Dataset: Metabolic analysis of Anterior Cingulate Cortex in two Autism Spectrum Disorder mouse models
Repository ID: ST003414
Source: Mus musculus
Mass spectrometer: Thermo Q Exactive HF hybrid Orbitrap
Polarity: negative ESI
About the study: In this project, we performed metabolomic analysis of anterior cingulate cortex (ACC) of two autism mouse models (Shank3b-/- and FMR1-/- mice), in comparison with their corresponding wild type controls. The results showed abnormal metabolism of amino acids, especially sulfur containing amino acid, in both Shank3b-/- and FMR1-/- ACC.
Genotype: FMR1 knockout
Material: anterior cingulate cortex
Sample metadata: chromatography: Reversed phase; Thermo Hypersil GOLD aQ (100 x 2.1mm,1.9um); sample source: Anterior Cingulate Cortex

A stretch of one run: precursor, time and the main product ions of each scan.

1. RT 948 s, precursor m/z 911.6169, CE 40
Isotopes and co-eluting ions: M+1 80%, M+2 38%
(65.9568, 0.32)
(72.9922, 0.36)
(129.1039, 0.31)
(160.9552, 0.32)
(302.2874, 1.00)
(607.3687, 0.36)
(681.4498, 0.42)
(851.5888, 0.52)

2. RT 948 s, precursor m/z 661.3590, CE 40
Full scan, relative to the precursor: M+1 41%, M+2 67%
(51.0306, 0.98)
(87.0695, 0.74)
(91.0277, 0.81)
(118.1269, 0.84)
(129.9058, 0.89)
(174.0550, 0.84)
(581.3819, 1.00)
(625.7212, 0.88)

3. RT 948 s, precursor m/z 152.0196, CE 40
(91.9320, 0.04)
(132.0132, 1.00)
(133.0096, 0.34)
(152.0203, 0.16)

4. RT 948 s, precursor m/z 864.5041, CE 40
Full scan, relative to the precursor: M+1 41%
(78.9595, 0.22)
(100.9339, 0.08)
(115.9211, 1.00)
(130.9446, 0.48)
(196.0393, 0.06)
(255.2328, 0.06)
(282.9890, 0.06)
(302.2931, 0.16)
(470.5666, 0.04)
(502.2907, 0.05)

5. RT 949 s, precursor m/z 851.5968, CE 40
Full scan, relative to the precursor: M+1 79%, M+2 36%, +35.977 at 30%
(116.9293, 0.17)
(276.0240, 0.17)
(302.2712, 0.23)
(302.3059, 0.20)
(363.1510, 0.33)
(586.4988, 0.18)
(591.3452, 0.30)
(607.3694, 1.00)
(617.6018, 0.17)
(851.5909, 0.59)

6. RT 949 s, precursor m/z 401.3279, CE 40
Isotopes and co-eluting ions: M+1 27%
(125.9576, 0.24)
(129.0157, 0.27)
(166.0241, 0.29)
(208.2506, 0.25)
(302.2873, 1.00)
(382.0610, 0.25)

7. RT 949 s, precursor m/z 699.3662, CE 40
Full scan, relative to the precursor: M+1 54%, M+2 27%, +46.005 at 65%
(78.9592, 0.22)
(281.2483, 0.14)
(294.8032, 0.10)
(302.3084, 0.34)
(395.1740, 0.29)
(417.2367, 0.12)
(423.1168, 0.15)
(455.1409, 0.33)
(639.4028, 0.16)
(699.3636, 1.00)

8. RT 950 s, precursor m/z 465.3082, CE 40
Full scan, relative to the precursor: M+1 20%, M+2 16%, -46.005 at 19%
(59.0140, 1.00)
(78.9594, 0.30)
(91.9082, 0.31)
(263.8812, 0.30)
(302.2752, 0.71)
(302.3145, 0.45)
(306.3140, 0.28)

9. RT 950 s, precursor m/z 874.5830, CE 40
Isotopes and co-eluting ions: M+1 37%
(141.0175, 1.00)
(451.4979, 0.34)
(759.3950, 0.31)
(811.9610, 0.34)

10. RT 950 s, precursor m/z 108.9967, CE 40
(60.9751, 0.04)
(76.9703, 1.00)
(94.9808, 0.28)
(108.9965, 0.31)

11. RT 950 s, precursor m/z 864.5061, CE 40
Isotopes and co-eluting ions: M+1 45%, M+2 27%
(78.9594, 0.04)
(83.0487, 0.03)
(115.9211, 1.00)
(130.9446, 0.39)
(255.2343, 0.04)
(302.2767, 0.09)
(311.9390, 0.04)
(623.2607, 0.04)
(624.4294, 0.03)
(657.3955, 0.05)

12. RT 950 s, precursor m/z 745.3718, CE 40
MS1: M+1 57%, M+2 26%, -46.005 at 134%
(78.9593, 0.90)
(152.9969, 0.60)
(282.2508, 0.34)
(285.0560, 0.29)
(302.2981, 0.80)
(431.2204, 0.49)
(441.1214, 0.29)
(501.0908, 0.70)
(685.3461, 1.00)
(690.7545, 0.25)

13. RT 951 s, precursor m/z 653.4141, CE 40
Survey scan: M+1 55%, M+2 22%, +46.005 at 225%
(302.2981, 1.00)
(365.9679, 0.29)
(409.1917, 0.99)
(595.4734, 0.27)
(618.2593, 0.27)
(653.4061, 0.55)

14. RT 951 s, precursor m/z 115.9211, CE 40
(99.9261, 0.41)
(115.9210, 1.00)

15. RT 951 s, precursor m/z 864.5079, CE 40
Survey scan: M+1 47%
(78.9595, 0.04)
(90.9576, 0.03)
(115.9211, 1.00)
(130.9445, 0.42)
(163.8393, 0.03)
(378.0060, 0.03)
(487.3197, 0.03)

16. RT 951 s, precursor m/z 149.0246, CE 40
(77.7659, 1.00)

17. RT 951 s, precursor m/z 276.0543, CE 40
(59.0333, 0.24)
(130.0178, 1.00)
(131.0145, 0.97)
(131.0682, 0.28)
(144.0333, 0.42)
(145.0300, 0.32)
(232.0467, 0.31)
(276.0550, 0.55)

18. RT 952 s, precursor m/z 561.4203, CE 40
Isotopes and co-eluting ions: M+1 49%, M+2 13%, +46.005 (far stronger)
(89.9768, 0.10)
(99.0335, 0.09)
(121.1458, 0.09)
(129.9061, 0.09)
(281.3285, 0.09)
(302.2623, 0.19)
(302.3046, 0.41)
(407.6917, 0.10)
(561.4222, 1.00)

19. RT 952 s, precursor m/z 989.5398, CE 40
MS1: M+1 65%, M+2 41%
(90.9768, 0.10)
(110.9897, 0.10)
(501.0927, 1.00)
(727.3003, 0.22)
(745.3107, 0.31)

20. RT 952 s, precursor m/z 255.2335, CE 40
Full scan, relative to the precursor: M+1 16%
(116.9293, 0.01)
(255.2337, 1.00)

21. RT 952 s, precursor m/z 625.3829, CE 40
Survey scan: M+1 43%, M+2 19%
(210.9567, 0.06)
(363.1500, 0.34)
(365.1290, 0.08)
(381.1601, 1.00)
(625.3826, 0.22)

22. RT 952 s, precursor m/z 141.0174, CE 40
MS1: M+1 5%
(50.9309, 0.15)
(59.0140, 1.00)
(66.2783, 0.18)
(105.4495, 0.18)

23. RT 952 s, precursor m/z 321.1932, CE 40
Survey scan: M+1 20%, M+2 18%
(74.9912, 0.05)
(76.9704, 0.47)
(94.9812, 0.09)
(134.9949, 0.06)
(150.9894, 0.06)
(250.7973, 0.04)
(287.1513, 0.05)
(303.1822, 0.40)
(305.1628, 0.06)
(321.1924, 1.00)

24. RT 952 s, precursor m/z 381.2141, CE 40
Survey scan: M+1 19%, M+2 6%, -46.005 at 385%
(58.9423, 0.16)
(59.0141, 1.00)
(238.8238, 0.17)
(364.1503, 0.26)

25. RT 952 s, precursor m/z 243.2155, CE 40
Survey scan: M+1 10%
(55.9941, 0.07)
(141.9290, 0.11)
(142.9255, 0.27)
(210.1886, 0.09)
(227.1830, 0.10)
(243.2157, 1.00)

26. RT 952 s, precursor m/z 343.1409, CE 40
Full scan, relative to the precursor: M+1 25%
(57.9680, 0.15)
(99.9264, 0.35)
(101.1374, 0.16)
(115.9209, 0.16)
(176.8963, 0.13)
(177.9035, 0.43)
(229.8139, 0.12)
(305.1328, 0.11)
(343.1406, 1.00)

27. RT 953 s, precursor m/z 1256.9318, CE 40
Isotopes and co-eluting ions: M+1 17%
(118.9929, 0.46)
(184.9855, 1.00)
(222.9143, 0.19)
(273.8175, 0.19)
(350.9699, 0.35)
(554.6776, 0.25)
(1186.1627, 0.21)

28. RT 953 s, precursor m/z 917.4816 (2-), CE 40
(142.0515, 0.04)
(290.0899, 0.17)
(302.2728, 0.08)
(302.3103, 0.08)
(843.5548, 0.07)
(917.4815, 1.00)
(1023.9261, 0.05)
(1544.8667, 0.10)
(1545.8350, 0.07)
(1775.1241, 0.05)

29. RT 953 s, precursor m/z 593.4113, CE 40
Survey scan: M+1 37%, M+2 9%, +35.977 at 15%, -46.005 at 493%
(66.0742, 0.59)
(66.8950, 0.51)
(145.8613, 0.64)
(302.2787, 1.00)
(321.2221, 0.61)
(572.6735, 0.61)

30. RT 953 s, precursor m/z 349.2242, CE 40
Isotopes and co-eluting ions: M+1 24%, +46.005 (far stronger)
(82.1148, 0.11)
(170.8963, 0.12)
(302.3049, 0.40)
(317.1956, 0.15)
(349.2256, 1.00)

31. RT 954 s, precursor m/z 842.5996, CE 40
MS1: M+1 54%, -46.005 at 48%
(78.9592, 0.32)
(108.9967, 0.26)
(191.7943, 0.14)
(255.2342, 1.00)
(281.2498, 0.27)
(302.3060, 0.26)
(305.2493, 0.34)
(718.5365, 0.20)
(741.7803, 0.16)
(768.5427, 0.25)

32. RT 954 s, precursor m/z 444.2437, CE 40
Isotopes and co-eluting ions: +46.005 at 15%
(66.9368, 0.16)
(67.8863, 0.17)
(159.8756, 0.19)
(338.2576, 0.21)
(444.2458, 1.00)

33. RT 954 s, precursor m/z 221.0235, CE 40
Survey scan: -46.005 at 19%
(87.0070, 0.03)
(89.0022, 0.12)
(175.9377, 0.02)
(203.0135, 0.03)
(221.0238, 1.00)

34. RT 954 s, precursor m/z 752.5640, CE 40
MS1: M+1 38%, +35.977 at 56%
(78.9593, 0.29)
(255.2329, 1.00)
(342.8906, 0.28)
(718.5326, 0.38)

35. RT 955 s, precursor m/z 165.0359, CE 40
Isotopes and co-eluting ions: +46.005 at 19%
(72.8891, 0.07)
(96.9767, 0.10)
(145.0299, 0.50)
(146.0293, 0.09)
(149.0100, 1.00)
(149.1162, 0.10)

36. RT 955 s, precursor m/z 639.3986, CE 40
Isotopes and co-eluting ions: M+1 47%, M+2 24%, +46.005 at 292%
(224.9710, 0.03)
(363.1494, 0.34)
(379.1449, 0.07)
(395.1757, 1.00)
(623.3672, 0.04)
(639.3983, 0.31)

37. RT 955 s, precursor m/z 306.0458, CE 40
(116.8707, 0.32)
(174.0249, 0.65)
(175.0216, 0.85)
(191.1066, 0.29)
(288.0363, 1.00)
(299.8295, 0.29)

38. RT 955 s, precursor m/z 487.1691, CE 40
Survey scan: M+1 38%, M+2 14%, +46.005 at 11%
(110.0076, 0.09)
(215.1609, 0.10)
(242.9444, 0.16)
(266.0955, 0.09)
(302.2892, 0.18)
(409.4749, 0.11)
(423.1154, 0.12)
(455.1400, 0.13)
(456.6583, 0.10)
(487.1682, 1.00)

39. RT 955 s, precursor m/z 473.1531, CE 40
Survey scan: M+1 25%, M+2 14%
(153.0538, 0.09)
(214.9147, 0.10)
(228.9293, 0.30)
(286.9159, 0.09)
(302.3035, 0.09)
(402.8292, 0.09)
(423.1176, 0.17)
(455.1436, 0.11)
(459.1365, 0.12)
(473.1524, 1.00)

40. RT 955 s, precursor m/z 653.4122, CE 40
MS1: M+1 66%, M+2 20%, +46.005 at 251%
(67.0680, 0.18)
(101.1306, 0.25)
(101.9366, 0.21)
(128.1465, 0.19)
(149.1194, 0.24)
(183.8335, 0.20)
(245.2953, 0.19)
(302.2927, 0.77)
(409.1906, 1.00)
(653.4042, 0.57)

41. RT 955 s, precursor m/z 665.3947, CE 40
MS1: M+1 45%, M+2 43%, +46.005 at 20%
(167.9514, 0.65)
(302.2801, 1.00)
(302.3115, 1.00)
(467.0172, 0.85)
(665.3923, 0.90)

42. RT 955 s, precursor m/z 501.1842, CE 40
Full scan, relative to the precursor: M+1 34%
(64.0961, 0.34)
(119.1009, 0.30)
(283.9552, 0.34)
(410.3036, 0.39)
(422.6643, 0.35)
(501.1821, 1.00)

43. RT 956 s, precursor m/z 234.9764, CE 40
(59.0140, 1.00)
(148.9391, 0.04)
(207.9525, 0.05)
(234.9767, 0.04)

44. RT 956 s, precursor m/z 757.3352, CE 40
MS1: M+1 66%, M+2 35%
(90.9871, 0.09)
(108.8790, 0.08)
(113.9826, 0.10)
(115.9210, 1.00)
(130.9450, 0.33)

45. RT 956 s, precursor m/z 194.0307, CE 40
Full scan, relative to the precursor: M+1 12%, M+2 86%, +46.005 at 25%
(59.0141, 0.71)
(72.9351, 0.72)
(130.0172, 1.00)
(163.0248, 0.71)

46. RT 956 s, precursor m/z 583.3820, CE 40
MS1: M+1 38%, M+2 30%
(194.8989, 0.54)
(302.2754, 1.00)
(302.3172, 0.82)
(534.3082, 0.54)

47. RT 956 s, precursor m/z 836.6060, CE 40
(78.9592, 1.00)
(152.9962, 0.43)
(191.2364, 0.25)
(255.2336, 0.65)
(283.2655, 0.72)
(302.2962, 0.69)
(419.2589, 0.33)
(437.2661, 0.25)
(716.2093, 0.25)
(791.5432, 0.23)

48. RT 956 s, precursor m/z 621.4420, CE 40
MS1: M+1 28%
(100.1140, 0.82)
(101.1394, 0.95)
(124.9869, 0.83)
(150.8490, 0.87)
(489.8964, 1.00)

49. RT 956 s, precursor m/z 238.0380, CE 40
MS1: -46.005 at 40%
(59.0140, 1.00)
(60.0174, 0.26)
(97.1221, 0.18)
(217.9847, 0.18)
(223.0315, 0.22)

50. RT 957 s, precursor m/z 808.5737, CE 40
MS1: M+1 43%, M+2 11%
(78.9594, 0.41)
(125.0013, 0.20)
(152.9963, 0.08)
(255.2336, 1.00)
(419.2584, 0.24)
(647.4657, 0.04)
(673.4843, 0.24)
(702.4984, 0.03)
(732.5407, 0.03)

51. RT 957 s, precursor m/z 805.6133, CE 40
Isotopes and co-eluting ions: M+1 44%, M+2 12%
(59.0142, 0.21)
(78.9593, 1.00)
(104.0211, 0.18)
(255.2359, 0.29)
(302.2711, 0.53)
(302.3122, 0.39)
(370.4449, 0.21)
(576.6246, 0.20)
(644.5005, 0.49)

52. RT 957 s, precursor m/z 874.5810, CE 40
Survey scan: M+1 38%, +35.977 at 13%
(65.8506, 0.20)
(68.6787, 0.19)
(72.1683, 0.19)
(75.2891, 0.20)
(141.0173, 1.00)
(274.8677, 0.25)
(302.3047, 0.83)

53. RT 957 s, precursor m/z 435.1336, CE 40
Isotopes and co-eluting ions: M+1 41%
(57.9636, 0.19)
(113.0540, 0.20)
(149.1229, 0.22)
(234.0844, 0.23)
(255.1394, 0.22)
(302.2968, 1.00)
(435.1324, 0.57)

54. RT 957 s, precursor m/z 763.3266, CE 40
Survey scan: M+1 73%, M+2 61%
(78.9598, 0.15)
(274.8816, 1.00)
(302.2868, 0.59)
(479.6845, 0.13)
(501.0894, 0.24)
(519.1021, 0.25)
(729.2259, 0.14)

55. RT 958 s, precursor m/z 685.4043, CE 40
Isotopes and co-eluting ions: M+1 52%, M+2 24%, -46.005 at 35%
(210.9572, 0.05)
(302.2763, 0.06)
(363.1499, 0.34)
(365.1287, 0.08)
(381.1025, 0.03)
(381.1601, 1.00)
(423.1158, 0.04)
(441.1258, 0.04)
(625.3836, 0.56)

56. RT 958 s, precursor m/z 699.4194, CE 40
(78.9591, 0.29)
(255.2331, 0.49)
(281.2509, 1.00)
(302.2845, 0.65)
(395.1754, 0.61)
(423.1155, 0.42)
(455.1405, 0.56)
(535.8014, 0.19)
(613.2324, 0.20)
(639.3931, 0.30)

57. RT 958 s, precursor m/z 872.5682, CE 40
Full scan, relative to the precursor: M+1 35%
(78.9593, 0.36)
(165.8775, 0.32)
(255.2339, 0.79)
(302.3032, 0.40)
(338.9983, 0.33)
(452.1750, 0.34)
(672.4513, 0.38)
(798.5255, 1.00)

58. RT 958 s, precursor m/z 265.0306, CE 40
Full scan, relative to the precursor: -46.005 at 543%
(96.9604, 0.17)
(127.9198, 0.13)
(131.0143, 0.22)
(133.0093, 1.00)
(221.0240, 0.17)
(265.0302, 0.34)

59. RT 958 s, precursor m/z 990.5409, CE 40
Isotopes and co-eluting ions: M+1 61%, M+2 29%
(302.2787, 0.39)
(501.0889, 1.00)
(502.0940, 0.81)
(674.8319, 0.35)
(681.0388, 0.29)
(705.1055, 0.27)
(728.3005, 0.31)
(745.3223, 0.30)
(746.3130, 0.41)

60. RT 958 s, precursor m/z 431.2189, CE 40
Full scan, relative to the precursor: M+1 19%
(78.9592, 0.50)
(116.9287, 0.23)
(122.9956, 0.15)
(142.9250, 0.17)
(152.9964, 1.00)
(160.9366, 0.18)
(216.2200, 0.14)
(224.1485, 0.15)
(303.7543, 0.15)

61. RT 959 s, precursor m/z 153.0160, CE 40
(78.9593, 0.05)
(133.0097, 1.00)
(153.0162, 0.16)

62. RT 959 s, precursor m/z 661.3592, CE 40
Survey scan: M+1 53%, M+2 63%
(83.8933, 0.26)
(174.1019, 0.29)
(213.0898, 0.26)
(292.1054, 0.28)
(302.2792, 1.00)
(496.5311, 0.34)

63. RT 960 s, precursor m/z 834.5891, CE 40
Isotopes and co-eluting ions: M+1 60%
(78.9593, 1.00)
(125.0011, 0.21)
(152.9963, 0.50)
(255.2339, 0.65)
(281.2491, 0.59)
(283.2657, 0.71)
(302.3157, 0.17)
(419.2574, 0.48)
(699.4922, 0.32)
(747.4912, 0.26)

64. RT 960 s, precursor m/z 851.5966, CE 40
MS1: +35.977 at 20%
(302.2917, 0.39)
(363.1506, 0.20)
(435.1124, 0.10)
(437.1665, 0.19)
(591.3461, 0.22)
(607.3704, 1.00)
(851.5972, 0.59)

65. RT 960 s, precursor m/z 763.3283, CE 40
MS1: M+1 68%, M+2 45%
(70.0536, 0.15)
(101.1329, 0.17)
(137.8516, 0.17)
(274.8838, 1.00)
(302.2946, 0.72)
(341.3499, 0.21)
(501.0898, 0.47)
(519.1080, 0.31)

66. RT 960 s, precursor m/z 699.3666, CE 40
(78.9592, 0.17)
(122.9856, 0.07)
(144.9183, 0.07)
(255.2329, 0.64)
(281.2493, 1.00)
(302.2840, 0.07)
(395.1764, 0.20)
(455.1442, 0.13)
(639.3962, 0.17)
(699.3602, 0.55)

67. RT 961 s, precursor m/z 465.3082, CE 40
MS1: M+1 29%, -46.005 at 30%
(59.0140, 1.00)
(96.9603, 0.38)
(105.8929, 0.25)
(302.2698, 0.54)
(302.3106, 0.76)

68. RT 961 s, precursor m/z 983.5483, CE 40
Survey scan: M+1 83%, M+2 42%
(99.9262, 0.10)
(115.9211, 1.00)
(130.9442, 0.37)
(302.3068, 0.27)
(349.3279, 0.09)
(535.3509, 0.12)

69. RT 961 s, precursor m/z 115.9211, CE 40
(99.9261, 0.39)
(100.9262, 0.01)
(115.9210, 1.00)

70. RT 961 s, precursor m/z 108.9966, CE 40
(60.9753, 0.04)
(76.9703, 1.00)
(90.9861, 0.08)
(94.9809, 0.24)
(108.9966, 0.32)

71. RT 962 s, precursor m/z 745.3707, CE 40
(78.9593, 0.28)
(152.9966, 0.06)
(168.0434, 0.06)
(255.2340, 0.73)
(256.2373, 0.32)
(281.2494, 1.00)
(282.2526, 0.55)
(302.3050, 0.12)
(501.0937, 0.13)
(685.3445, 0.16)

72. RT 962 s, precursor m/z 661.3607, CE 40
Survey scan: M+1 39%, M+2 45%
(176.9889, 0.31)
(187.0119, 0.31)
(216.2533, 0.31)
(302.2668, 0.64)
(302.3062, 1.00)

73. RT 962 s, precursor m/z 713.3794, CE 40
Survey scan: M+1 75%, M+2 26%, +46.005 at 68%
(52.9981, 0.29)
(87.0088, 0.40)
(176.9745, 0.30)
(177.1331, 0.29)
(302.2683, 0.54)
(302.3098, 0.67)
(334.1469, 0.34)
(338.9702, 0.34)
(524.1436, 0.37)
(713.3804, 1.00)

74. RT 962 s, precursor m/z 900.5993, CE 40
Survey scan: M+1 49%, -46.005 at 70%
(89.1016, 0.15)
(112.0041, 0.17)
(141.0169, 1.00)
(183.1542, 0.16)

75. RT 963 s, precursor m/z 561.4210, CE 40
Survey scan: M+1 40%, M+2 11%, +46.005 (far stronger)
(107.0604, 0.06)
(139.8963, 0.07)
(226.0661, 0.06)
(243.2170, 0.07)
(293.0992, 0.07)
(310.8551, 0.06)
(499.0780, 0.08)
(561.4213, 1.00)

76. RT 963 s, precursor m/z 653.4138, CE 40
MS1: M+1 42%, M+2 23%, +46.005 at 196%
(73.0678, 0.13)
(132.1414, 0.13)
(302.3028, 0.19)
(335.0920, 0.14)
(377.4419, 0.16)
(409.1919, 1.00)
(412.4245, 0.14)
(412.8310, 0.15)
(626.0357, 0.16)
(653.4116, 0.63)

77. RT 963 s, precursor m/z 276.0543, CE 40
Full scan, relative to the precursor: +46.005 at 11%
(130.0180, 0.97)
(131.0141, 1.00)
(144.0327, 0.60)
(145.0302, 0.47)
(170.1105, 0.25)
(185.0106, 0.27)
(232.0460, 0.33)
(276.0550, 0.97)

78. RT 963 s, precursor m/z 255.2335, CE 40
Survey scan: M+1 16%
(255.2337, 1.00)
(255.2985, 0.01)
(255.3041, 0.01)

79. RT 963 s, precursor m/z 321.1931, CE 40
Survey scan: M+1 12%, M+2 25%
(76.9704, 0.42)
(94.9809, 0.11)
(149.1430, 0.04)
(150.9895, 0.10)
(152.9691, 0.05)
(287.1508, 0.07)
(302.3096, 0.08)
(303.1820, 0.44)
(305.1602, 0.05)
(321.1928, 1.00)

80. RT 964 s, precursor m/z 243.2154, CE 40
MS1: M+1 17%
(56.0292, 0.05)
(90.9783, 0.05)
(114.0326, 0.06)
(143.0835, 0.05)
(227.1832, 0.12)
(243.2158, 1.00)

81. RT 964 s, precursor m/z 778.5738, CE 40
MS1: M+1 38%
(66.9239, 0.09)
(78.9592, 0.19)
(149.1186, 0.12)
(156.0803, 0.09)
(255.2340, 1.00)
(281.2505, 0.52)
(524.4240, 0.10)
(706.6213, 0.10)
(718.5509, 0.14)
(744.5535, 0.17)

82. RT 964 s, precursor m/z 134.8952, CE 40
(61.9677, 0.01)
(99.9259, 0.07)
(120.9772, 0.02)
(134.8950, 1.00)

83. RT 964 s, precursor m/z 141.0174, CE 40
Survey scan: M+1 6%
(52.8628, 0.15)
(59.0141, 1.00)
(75.2856, 0.16)
(83.7742, 0.17)
(87.3088, 0.16)
(99.5131, 0.19)

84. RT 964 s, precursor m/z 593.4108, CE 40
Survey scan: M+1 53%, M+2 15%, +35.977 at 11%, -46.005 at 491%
(82.9704, 0.78)
(90.1256, 0.79)
(302.2913, 1.00)
(574.1749, 0.95)

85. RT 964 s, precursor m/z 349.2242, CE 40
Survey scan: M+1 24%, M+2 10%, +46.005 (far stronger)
(107.0188, 0.06)
(121.0333, 0.11)
(231.1806, 0.07)
(237.9617, 0.08)
(302.2694, 0.16)
(302.3125, 0.19)
(317.1971, 0.24)
(349.2242, 1.00)

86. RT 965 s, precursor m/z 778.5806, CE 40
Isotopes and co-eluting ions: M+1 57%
(71.9783, 0.10)
(78.9592, 0.12)
(101.9720, 0.10)
(255.2330, 1.00)
(281.2509, 0.52)
(288.8969, 0.14)
(302.2871, 0.48)
(718.5381, 0.21)
(744.5520, 0.23)

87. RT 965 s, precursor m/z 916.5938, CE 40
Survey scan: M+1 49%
(63.9924, 0.60)
(78.9597, 0.64)
(113.0225, 1.00)
(255.2358, 0.50)
(302.2734, 0.88)
(302.3129, 0.95)
(433.0462, 0.47)
(449.2687, 0.49)
(514.4074, 0.53)
(693.0768, 0.57)

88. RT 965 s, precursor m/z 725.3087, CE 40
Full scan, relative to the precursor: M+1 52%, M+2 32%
(63.3479, 0.31)
(66.2797, 0.40)
(109.4911, 0.34)
(163.5147, 0.35)
(301.4463, 0.34)
(481.1949, 0.83)
(725.3125, 1.00)

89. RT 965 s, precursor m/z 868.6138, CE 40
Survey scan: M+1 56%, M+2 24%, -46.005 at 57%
(76.9703, 0.24)
(78.9591, 0.42)
(108.9961, 0.21)
(255.2337, 1.00)
(281.2495, 0.75)
(302.2811, 0.53)
(303.2319, 0.35)
(331.2643, 0.52)
(744.5531, 0.23)
(794.5732, 0.91)

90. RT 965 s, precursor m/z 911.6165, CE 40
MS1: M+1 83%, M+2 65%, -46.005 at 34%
(302.2856, 1.00)
(363.1524, 0.31)
(607.3702, 0.87)
(669.7885, 0.29)
(851.5921, 0.90)

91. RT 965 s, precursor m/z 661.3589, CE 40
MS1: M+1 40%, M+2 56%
(73.0783, 0.64)
(79.9687, 0.53)
(113.1525, 0.56)
(228.1229, 0.60)
(302.3002, 1.00)
(390.9340, 0.63)
(432.5060, 0.53)

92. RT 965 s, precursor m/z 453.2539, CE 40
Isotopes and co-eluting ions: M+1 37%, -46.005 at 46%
(59.0140, 1.00)
(83.9239, 0.31)
(117.1182, 0.31)
(292.8956, 0.28)
(302.3065, 0.98)
(339.1339, 0.31)

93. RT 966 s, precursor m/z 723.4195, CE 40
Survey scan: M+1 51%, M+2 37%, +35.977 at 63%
(61.9175, 0.14)
(149.1343, 0.21)
(302.2797, 0.74)
(386.8581, 0.18)
(479.1965, 1.00)
(723.4093, 0.19)

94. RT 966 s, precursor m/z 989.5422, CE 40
(82.0499, 0.08)
(88.8756, 0.07)
(308.3123, 0.09)
(358.9236, 0.08)
(501.0940, 1.00)
(511.0977, 0.10)
(727.3040, 0.23)
(745.3154, 0.34)
(857.8936, 0.09)

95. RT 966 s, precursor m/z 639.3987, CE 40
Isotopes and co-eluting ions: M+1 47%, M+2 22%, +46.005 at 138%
(224.9725, 0.03)
(363.1498, 0.36)
(379.1422, 0.05)
(395.1754, 1.00)
(639.3978, 0.31)

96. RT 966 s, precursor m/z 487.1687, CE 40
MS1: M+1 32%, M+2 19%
(110.9960, 0.05)
(192.7961, 0.06)
(242.9439, 0.15)
(284.9385, 0.11)
(302.2985, 0.11)
(423.1187, 0.13)
(439.1088, 0.07)
(455.1427, 0.21)
(473.1497, 0.15)
(487.1690, 1.00)

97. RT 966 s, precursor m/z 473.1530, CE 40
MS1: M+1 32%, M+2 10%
(83.8766, 0.07)
(155.8942, 0.07)
(163.9829, 0.07)
(202.0443, 0.07)
(228.9306, 0.18)
(270.9236, 0.07)
(302.3053, 0.20)
(423.1162, 0.17)
(455.1447, 0.09)
(473.1524, 1.00)

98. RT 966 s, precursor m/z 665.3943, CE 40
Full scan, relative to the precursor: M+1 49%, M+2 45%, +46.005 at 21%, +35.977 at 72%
(52.0149, 0.37)
(421.1719, 0.70)
(624.6708, 0.41)
(651.3889, 0.72)
(665.3894, 1.00)

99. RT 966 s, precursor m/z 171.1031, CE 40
(56.0653, 0.11)
(171.1032, 1.00)

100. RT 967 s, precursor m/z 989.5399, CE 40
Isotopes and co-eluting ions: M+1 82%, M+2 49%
(129.9141, 0.08)
(169.0064, 0.08)
(184.8695, 0.07)
(198.9168, 0.08)
(277.0423, 0.08)
(302.2724, 0.17)
(302.3098, 0.16)
(501.0937, 1.00)
(727.3008, 0.22)
(745.3124, 0.27)

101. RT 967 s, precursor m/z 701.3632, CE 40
(78.9591, 0.33)
(125.0009, 0.32)
(255.2336, 1.00)
(256.2369, 0.57)
(281.2502, 0.65)
(282.2526, 0.66)
(283.2591, 0.32)
(429.4800, 0.16)
(457.1410, 0.17)
(701.3593, 0.75)

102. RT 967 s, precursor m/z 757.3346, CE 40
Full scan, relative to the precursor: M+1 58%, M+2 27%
(78.9591, 0.11)
(115.9211, 1.00)
(130.9447, 0.34)
(152.9955, 0.07)
(238.2221, 0.07)
(279.8708, 0.06)
(362.3941, 0.07)
(707.3480, 0.09)

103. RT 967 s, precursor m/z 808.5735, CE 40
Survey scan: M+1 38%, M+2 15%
(65.0079, 0.17)
(78.9591, 0.50)
(239.0613, 0.17)
(255.2344, 1.00)
(302.2884, 0.75)
(327.8761, 0.18)
(392.9743, 0.20)
(458.1000, 0.23)
(468.9474, 0.20)
(673.4780, 0.27)

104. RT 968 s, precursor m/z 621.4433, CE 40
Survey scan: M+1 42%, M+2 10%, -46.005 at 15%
(59.0138, 1.00)
(62.6393, 0.58)
(64.1736, 0.52)
(67.2855, 0.71)
(73.6654, 0.62)
(117.4454, 0.53)
(148.3028, 0.55)
(423.4406, 0.63)

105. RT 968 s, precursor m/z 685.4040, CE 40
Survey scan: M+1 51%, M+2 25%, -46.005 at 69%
(210.9573, 0.09)
(363.1504, 0.39)
(365.1289, 0.07)
(381.1599, 1.00)
(423.1153, 0.07)
(441.1276, 0.03)
(459.1357, 0.05)
(625.3837, 0.50)

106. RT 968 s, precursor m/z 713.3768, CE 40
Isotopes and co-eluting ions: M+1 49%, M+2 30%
(87.0089, 0.46)
(302.2973, 0.48)
(405.0688, 0.22)
(469.1544, 0.34)
(713.3815, 1.00)

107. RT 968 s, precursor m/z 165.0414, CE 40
(74.9909, 0.08)
(91.0225, 0.05)
(93.0015, 0.04)
(112.9475, 0.04)
(118.9247, 0.07)
(145.0302, 0.19)
(149.0099, 1.00)
(165.0411, 0.17)

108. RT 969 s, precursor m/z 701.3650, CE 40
(78.9594, 0.80)
(125.0011, 0.32)
(255.2346, 1.00)
(256.2367, 0.59)
(257.2422, 0.24)
(281.2497, 0.76)
(282.2543, 0.91)
(283.2607, 0.24)
(302.2801, 0.67)
(701.3644, 0.70)

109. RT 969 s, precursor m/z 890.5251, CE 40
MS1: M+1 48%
(100.9337, 0.04)
(115.9211, 1.00)
(130.9447, 0.40)
(302.2792, 0.08)

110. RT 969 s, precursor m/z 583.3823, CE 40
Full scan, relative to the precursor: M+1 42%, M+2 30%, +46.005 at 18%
(130.1272, 0.78)
(141.0644, 0.90)
(290.0977, 1.00)
(384.1957, 0.93)

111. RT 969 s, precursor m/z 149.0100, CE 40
(70.8759, 0.16)
(80.9200, 0.19)
(149.0099, 1.00)

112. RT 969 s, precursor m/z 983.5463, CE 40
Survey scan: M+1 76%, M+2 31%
(101.1358, 0.09)
(115.9210, 1.00)
(129.9001, 0.13)
(130.9446, 0.30)
(201.8438, 0.11)
(207.0073, 0.11)

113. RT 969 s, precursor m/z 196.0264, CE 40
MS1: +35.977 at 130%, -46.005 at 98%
(54.9554, 0.41)
(87.9357, 0.38)
(109.0941, 0.36)
(132.0136, 0.99)
(133.0101, 1.00)
(176.0206, 0.77)

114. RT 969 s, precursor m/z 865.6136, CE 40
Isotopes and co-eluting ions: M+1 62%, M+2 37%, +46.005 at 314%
(302.2674, 0.43)
(302.3087, 1.00)
(621.3893, 0.60)
(865.6007, 0.88)

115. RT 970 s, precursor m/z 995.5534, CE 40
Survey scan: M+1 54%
(74.9110, 0.30)
(98.0487, 0.37)
(131.8364, 0.31)
(163.9879, 0.32)
(234.9756, 0.75)
(235.9746, 1.00)

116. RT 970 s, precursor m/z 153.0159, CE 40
(78.9592, 0.08)
(133.0097, 1.00)
(134.0090, 0.04)
(153.0164, 0.20)

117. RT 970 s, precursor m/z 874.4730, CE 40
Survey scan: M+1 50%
(78.9593, 0.99)
(99.9264, 0.26)
(196.8953, 0.39)
(215.1798, 0.27)
(288.9937, 0.25)
(302.2891, 1.00)
(377.2351, 0.25)
(747.0038, 0.27)
(874.4703, 0.35)

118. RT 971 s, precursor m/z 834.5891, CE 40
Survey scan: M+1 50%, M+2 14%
(78.9593, 0.73)
(125.0014, 0.31)
(152.9966, 0.16)
(255.2337, 0.94)
(281.2494, 1.00)
(283.2653, 0.11)
(419.2576, 0.23)
(445.2759, 0.11)
(699.4964, 0.45)
(758.5674, 0.10)
